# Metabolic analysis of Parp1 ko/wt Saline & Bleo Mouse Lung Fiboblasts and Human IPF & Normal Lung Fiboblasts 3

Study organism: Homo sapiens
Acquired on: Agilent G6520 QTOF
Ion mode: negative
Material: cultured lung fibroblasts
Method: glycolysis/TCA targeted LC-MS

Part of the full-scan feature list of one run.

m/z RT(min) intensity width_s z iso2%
190.897 20.25 7.4e2 21 - -
230.912 20.27 1.6e3 54 - -
261.056 20.27 1.2e3 56 - -
158.986 20.27 7.5e2 34 - -
152.938 20.28 1.0e3 105 - -
142.998 20.28 8.7e2 57 - -
143.107 20.30 7.6e2 61 - -
322.810 20.33 8.6e2 20 - -
192.901 20.35 1.5e3 53 - -
330.896 20.37 7.8e2 10 - -
284.845 20.38 1.2e3 31 - -
558.063 20.40 9.1e2 41 - -
256.238 20.42 1.5e3 12 - -
208.936 20.42 9.9e2 7 - -
285.102 20.42 8.9e2 12 - -
263.052 20.43 7.6e2 19 - -
116.970 20.45 1.3e3 40 - -
230.914 20.45 1.3e3 33 - -
286.910 20.45 1.2e3 20 - -
286.839 20.45 8.6e2 16 - -
150.946 20.45 8.2e2 14 - -
170.905 20.48 9.1e2 10 - -
270.932 20.52 1.7e3 71 - -
360.970 20.52 9.0e2 12 - -
270.871 20.53 9.9e2 36 - -
452.871 20.53 7.5e2 15 - -
206.867 20.55 8.2e2 27 - -
959.987 20.57 2.0e3 20 - -
1176.232 20.57 1.5e3 10 - -
450.875 20.57 1.3e3 15 - -
984.005 20.57 1.2e3 29 - -
305.026 20.57 1.1e3 4 - -
1010.023 20.57 8.6e2 34 - -
978.973 20.57 8.1e2 5 - -
500.018 20.60 1.7e3 14 - -
285.098 20.60 1.1e3 22 - -
171.102 20.60 8.2e2 52 - -
462.065 20.62 2.5e3 11 1 -
500.021 20.62 1.8e3 11 - -
236.860 20.62 1.1e3 79 - -
190.898 20.62 7.7e2 21 - -
230.529 20.63 1.7e3 9 - -
142.998 20.63 7.3e2 29 - -
170.908 20.65 9.9e2 5 - -
132.939 20.67 2.5e3 264 - -
116.967 20.67 1.1e3 14 - -
188.902 20.72 1.4e3 95 - -
193.052 20.72 8.4e2 64 - -
176.981 20.73 1.0e3 6 - -
306.854 20.75 8.0e2 6 - -
170.906 20.77 1.1e3 17 - -
168.912 20.78 1.7e3 63 - -
270.933 20.78 1.6e3 33 - -
176.985 20.82 9.3e2 7 - -
259.022 20.83 7.3e2 4 - -
442.013 20.85 1.3e3 14 - -
285.098 20.85 1.0e3 27 - -
206.868 20.85 8.7e2 70 - -
281.247 20.85 8.3e2 70 - -
274.051 20.92 7.8e2 16 - -
305.022 20.92 7.6e2 17 - -
206.866 20.93 9.1e2 7 - -
308.876 20.98 7.7e2 8 - -
241.216 21.00 1.1e3 119 - -
984.008 21.00 9.9e2 18 - -
192.902 21.02 1.5e3 139 - -
270.878 21.05 1.0e3 7 - -
292.892 21.05 7.5e2 22 - -
134.938 21.05 7.4e2 26 - -
347.043 21.07 8.6e2 8 - -
134.893 21.07 7.3e2 18 - -
227.200 21.08 8.1e2 32 - -
804.060 21.10 7.2e2 16 - -
108.901 21.12 1.8e3 114 - -
306.850 21.13 7.8e2 8 - -
261.057 21.15 1.7e3 70 - -
284.845 21.15 1.3e3 28 - -
230.915 21.15 1.2e3 23 - -
330.901 21.15 9.5e2 63 - -
766.105 21.15 9.4e2 17 - -
206.866 21.15 7.6e2 11 - -
116.971 21.17 1.3e3 8 - -
856.980 21.17 7.4e2 15 - -
382.548 21.18 1.5e3 16 - -
234.921 21.18 7.6e2 27 - -
170.908 21.22 1.1e3 43 - -
274.052 21.22 8.4e2 22 - -
194.944 21.22 8.3e2 11 - -
288.907 21.25 8.5e2 26 - -
233.922 21.27 8.6e2 36 - -
176.983 21.28 1.2e3 54 - -
463.976 21.28 9.6e2 13 - -
128.034 21.28 8.2e2 48 - -
426.020 21.30 1.9e3 13 - -
248.879 21.30 1.5e3 60 - -
286.839 21.33 1.1e3 12 - -
241.219 21.37 1.2e3 12 - -
193.049 21.37 7.9e2 13 - -
347.044 21.37 7.5e2 11 - -
270.875 21.38 1.1e3 18 - -
173.957 21.40 2.1e3 83 - -
188.903 21.40 9.9e2 38 - -
171.100 21.40 7.6e2 9 - -
156.944 21.42 7.3e2 5 - -
288.905 21.43 7.8e2 8 - -
248.041 21.45 8.4e2 15 - -
306.853 21.47 1.1e3 23 - -
155.946 21.47 8.8e2 34 - -
284.843 21.48 1.1e3 14 - -
325.017 21.55 1.5e3 112 - -
170.905 21.55 8.4e2 12 - -
116.969 21.57 1.2e3 29 - -
270.876 21.57 1.1e3 40 - -
135.031 21.57 7.8e2 16 - -
487.284 21.67 1.0e3 27 - -
306.076 21.68 1.9e3 45 - -
256.236 21.68 1.3e3 117 - -
755.983 21.68 9.4e2 24 - -
827.985 21.70 1.1e3 13 - -
258.921 21.70 9.1e2 38 - -
284.266 21.72 8.8e2 57 - -
208.070 21.73 7.4e2 31 - -
535.083 21.75 2.1e3 14 - -
152.937 21.75 1.0e3 18 - -
173.002 21.77 3.4e3 44 - -
155.944 21.77 8.6e2 8 - -
554.060 21.78 1.2e3 15 2 -
573.036 21.78 7.9e2 11 - -
535.583 21.80 1.0e3 13 - -
274.049 21.80 8.0e2 12 - -
229.009 21.82 8.5e2 23 - -
217.002 21.83 3.4e3 306 - -
168.912 21.83 1.5e3 104 - -
156.945 21.83 8.8e2 33 - -
176.985 21.83 7.9e2 12 - -
959.993 21.85 2.5e3 13 - -
116.969 21.85 1.2e3 10 - -
176.044 21.87 1.1e3 33 - -
292.894 21.87 9.4e2 14 - -
558.062 21.87 7.3e2 140 - -
188.901 21.88 9.1e2 16 - -
134.892 21.90 9.5e2 14 - -
171.138 21.90 9.4e2 17 - -
339.029 21.90 7.7e2 11 - -
306.855 21.92 9.4e2 23 - -
984.002 21.95 1.5e3 65 - -
305.024 21.95 7.3e2 19 - -
119.134 21.98 1.2e3 6 - -
248.043 22.00 1.1e3 16 - -
330.909 22.00 9.8e2 7 - -
270.932 22.03 1.7e3 58 - -
233.923 22.03 1.1e3 46 - -
230.913 22.08 1.1e3 34 - -
274.049 22.08 1.0e3 5 - -
234.922 22.08 9.6e2 84 - -
310.893 22.08 8.8e2 6 - -
543.943 22.12 9.1e2 16 - -
176.983 22.15 1.1e3 68 - -
155.943 22.15 8.8e2 20 - -
505.987 22.17 1.6e3 13 - -
248.042 22.17 1.1e3 87 - -
339.028 22.20 1.0e3 7 - -
241.218 22.20 7.7e2 16 - -
116.968 22.22 1.0e3 36 - -
194.942 22.22 8.9e2 38 - -
176.044 22.25 8.4e2 29 - -
155.946 22.27 1.0e3 39 - -
292.891 22.27 8.9e2 14 - -
170.910 22.27 8.9e2 9 - -
121.030 22.27 8.2e2 5 - -
249.036 22.28 3.1e3 368 - -
114.925 22.28 9.7e2 28 - -
285.099 22.30 1.3e3 121 - -
827.984 22.32 1.2e3 57 - -
1063.020 22.32 8.1e2 48 - -
292.895 22.33 7.4e2 9 - -
156.942 22.35 8.4e2 11 - -
188.899 22.37 9.9e2 8 - -
288.908 22.38 1.3e3 88 - -
241.215 22.38 1.0e3 30 - -
156.945 22.38 1.0e3 35 - -
261.057 22.40 1.7e3 180 - -
270.933 22.40 1.6e3 10 - -
336.895 22.42 7.6e2 13 - -
325.017 22.43 1.5e3 49 - -
330.910 22.43 1.1e3 16 - -
246.889 22.45 2.2e3 197 - -
248.882 22.45 1.3e3 38 - -
336.900 22.48 9.9e2 10 - -
171.102 22.48 7.7e2 14 - -
206.871 22.50 9.4e2 7 - -
306.075 22.52 1.6e3 131 - -
248.972 22.53 1.8e3 24 - -
143.107 22.53 7.6e2 73 - -
233.923 22.55 1.1e3 48 - -
292.892 22.57 1.1e3 32 - -
339.030 22.57 8.0e2 19 - -
306.853 22.58 9.5e2 64 - -
270.880 22.60 1.2e3 23 - -
807.990 22.63 2.6e3 13 - -
